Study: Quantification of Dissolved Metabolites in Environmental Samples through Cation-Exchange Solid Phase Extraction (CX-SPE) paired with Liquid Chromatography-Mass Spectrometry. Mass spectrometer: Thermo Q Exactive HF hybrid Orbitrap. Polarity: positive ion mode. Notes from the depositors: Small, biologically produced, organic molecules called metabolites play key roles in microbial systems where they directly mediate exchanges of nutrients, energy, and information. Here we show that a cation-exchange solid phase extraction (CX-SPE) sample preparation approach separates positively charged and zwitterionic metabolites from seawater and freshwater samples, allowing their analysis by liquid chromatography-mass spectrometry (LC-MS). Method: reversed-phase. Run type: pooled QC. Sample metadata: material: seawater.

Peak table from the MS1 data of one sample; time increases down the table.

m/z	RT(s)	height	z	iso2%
245.186	138	5.1e4	-	-
214.907	138	4.9e4	-	-
174.055	140	2.0e5	-	-
149.023	141	2.1e5	-	-
188.564	141	1.6e5	-	-
151.092	142	3.2e5	1	-
197.097	142	2.7e5	-	-
179.086	142	8.5e4	-	-
198.149	142	8.2e4	-	-
199.997	143	7.2e4	-	-
110.522	143	1.1e5	-	-
183.989	143	4.7e4	-	-
418.265	144	8.9e4	-	-
130.967	144	8.0e4	-	-
216.096	145	2.5e5	-	-
124.076	145	1.6e5	-	-
183.988	145	4.5e4	-	-
149.023	145	1.8e5	-	-
182.118	146	6.1e4	-	-
99.014	146	5.7e4	-	-
167.549	146	1.3e5	-	-
232.120	146	8.4e4	-	-
166.050	147	5.5e4	-	-
186.149	147	1.1e5	-	-
130.967	148	7.5e4	-	-
177.055	149	1.7e5	-	-
102.533	149	5.4e4	-	-
217.107	149	5.1e4	-	-
110.522	150	8.6e4	-	-
109.102	151	1.6e5	-	-
183.989	151	5.4e4	-	-
167.549	152	1.6e5	-	-
187.144	152	7.9e4	-	-
110.522	152	8.2e4	-	-
194.154	154	7.6e4	-	-
99.014	154	6.1e4	-	-
149.045	155	2.3e5	-	-
147.055	155	8.4e4	-	-
167.056	155	3.3e5	-	-
190.072	155	1.3e5	-	-
144.031	155	9.3e4	-	-
314.218	155	6.3e4	-	-
151.042	155	9.0e4	-	-
110.522	155	7.9e4	-	-
250.051	155	7.3e4	-	-
222.538	156	4.5e4	-	-
213.925	156	5.6e4	-	-
132.524	156	5.3e4	-	-
99.014	156	6.6e4	-	-
174.113	157	3.6e5	1	-
181.086	157	4.7e4	-	-
214.906	157	4.5e4	-	-
126.092	157	1.4e5	-	-
110.522	158	1.1e5	-	-
130.967	158	8.7e4	-	-
174.055	158	7.0e4	-	-
127.021	158	1.1e5	-	-
183.989	158	5.0e4	-	-
188.564	159	1.7e5	-	-
145.134	159	8.0e4	-	-
123.117	159	7.2e4	-	-
99.014	160	6.0e4	-	-
188.564	161	1.8e5	-	-
172.133	161	6.1e4	-	-
149.023	162	1.8e5	-	-
180.102	162	5.0e4	-	-
110.522	163	9.2e4	-	-
260.151	163	1.3e5	-	-
149.023	164	1.7e5	-	-
109.065	164	9.1e4	-	-
232.928	164	5.6e4	-	-
169.086	165	1.1e5	-	-
111.081	165	9.7e4	-	-
99.014	165	6.0e4	-	-
168.138	165	4.8e4	-	-
154.123	166	7.5e4	-	-
110.522	166	8.3e4	-	-
99.014	168	7.1e4	-	-
371.228	168	1.4e5	1	-
416.286	168	2.3e5	-	-
158.097	169	4.7e4	-	-
110.522	169	9.5e4	-	-
162.055	169	5.6e4	-	-
417.289	169	4.8e4	-	-
127.076	170	1.2e5	-	-
226.090	170	2.4e5	1	-
393.210	171	2.8e5	1	-
102.533	171	6.1e4	-	-
409.184	171	4.8e4	-	-
110.521	171	7.6e4	-	-
185.137	172	9.4e4	-	-
171.102	172	9.8e4	-	-
402.234	173	1.5e5	-	-
111.044	174	7.7e4	-	-
110.522	174	9.0e4	-	-
128.107	175	3.4e5	1	-
147.055	176	2.7e5	1	-
153.091	176	1.4e5	-	-
216.159	176	5.5e4	-	-
136.039	176	4.6e4	-	-
133.968	176	7.6e4	-	-
222.532	176	6.6e4	-	-
145.122	177	1.5e5	-	-
188.128	177	4.6e4	-	-
142.123	177	1.1e5	-	-
347.241	177	7.7e4	-	-
142.572	177	6.4e4	-	-
204.055	177	4.8e4	-	-
233.097	177	2.5e5	-	-
101.097	177	2.0e5	-	-
252.198	177	1.2e5	-	-
262.050	177	7.3e4	-	-
447.347	177	6.4e4	-	-
145.017	177	6.0e4	-	-
288.112	177	4.6e4	-	-
182.107	178	1.2e5	-	-
130.086	178	7.5e4	-	-
263.058	178	7.1e4	-	-
207.585	178	5.8e4	-	-
263.926	178	5.0e4	-	-
201.089	178	1.4e5	-	-
121.557	178	1.2e5	-	-
119.054	178	1.1e5	-	-
131.064	178	6.8e4	-	-
228.098	178	6.6e4	-	-
186.044	178	1.6e5	-	-
211.144	178	1.0e5	-	-
99.014	178	5.9e4	-	-
187.119	178	5.4e4	-	-
222.531	179	6.8e4	-	-
191.023	179	6.7e4	-	-
197.097	180	1.9e5	-	-
149.023	180	1.6e5	-	-
151.091	180	1.6e5	-	-
183.989	181	4.8e4	-	-
152.098	182	5.3e4	-	-
219.079	182	5.3e4	-	-
151.092	183	4.0e5	1	-
159.052	183	5.7e4	-	-
218.073	183	5.4e4	-	-
150.085	183	4.2e5	-	-
101.060	183	1.0e5	-	-
99.014	183	5.2e4	-	-
198.100	183	4.6e4	-	-
129.055	184	9.5e4	-	-
158.549	184	5.2e4	-	-
149.023	184	1.3e5	-	-
252.217	185	7.3e4	-	-
149.023	185	1.3e5	-	-
186.149	185	9.4e4	-	-
207.159	185	7.5e4	-	-
214.907	185	5.8e4	-	-
119.049	185	5.6e4	-	-
141.091	186	1.2e5	-	-
95.086	186	2.4e5	1	-
229.141	186	7.3e4	-	-
222.531	186	4.6e4	-	-
110.522	187	9.9e4	-	-
181.084	187	5.3e4	-	-
188.563	187	1.9e5	-	-
143.107	187	7.0e4	-	-
150.091	187	7.6e4	-	-
113.096	189	4.6e4	-	-
183.989	189	4.5e4	-	-
134.060	190	1.2e5	-	-
200.165	190	1.1e5	-	-
147.044	190	8.9e4	-	-
149.023	191	1.3e5	-	-
292.100	192	8.9e4	-	-
462.291	192	7.5e4	-	-
110.522	192	9.4e4	-	-
136.076	192	8.7e4	-	-
129.128	193	5.8e4	-	-
120.056	193	5.4e4	-	-
99.014	193	6.2e4	-	-
130.123	195	1.9e5	-	-
130.967	195	6.9e4	-	-
99.014	195	6.1e4	-	-
168.138	196	5.1e4	-	-
252.046	197	5.3e4	-	-
213.277	197	4.6e4	-	-
139.092	197	6.1e4	-	-
177.055	198	1.5e5	-	-
188.564	198	1.9e5	-	-
149.023	198	1.4e5	-	-
99.014	198	5.5e4	-	-
130.967	199	6.7e4	-	-
202.086	199	5.6e4	-	-
110.522	199	1.0e5	-	-
245.916	199	4.6e4	-	-
177.552	199	5.5e4	-	-
277.098	199	5.4e4	-	-
152.099	201	8.7e4	-	-
136.100	201	1.9e5	-	-
134.090	201	1.4e5	-	-
167.549	202	1.8e5	-	-
138.055	202	9.2e4	-	-
99.014	202	5.4e4	-	-
188.563	202	2.4e5	-	-
183.989	202	5.0e4	-	-
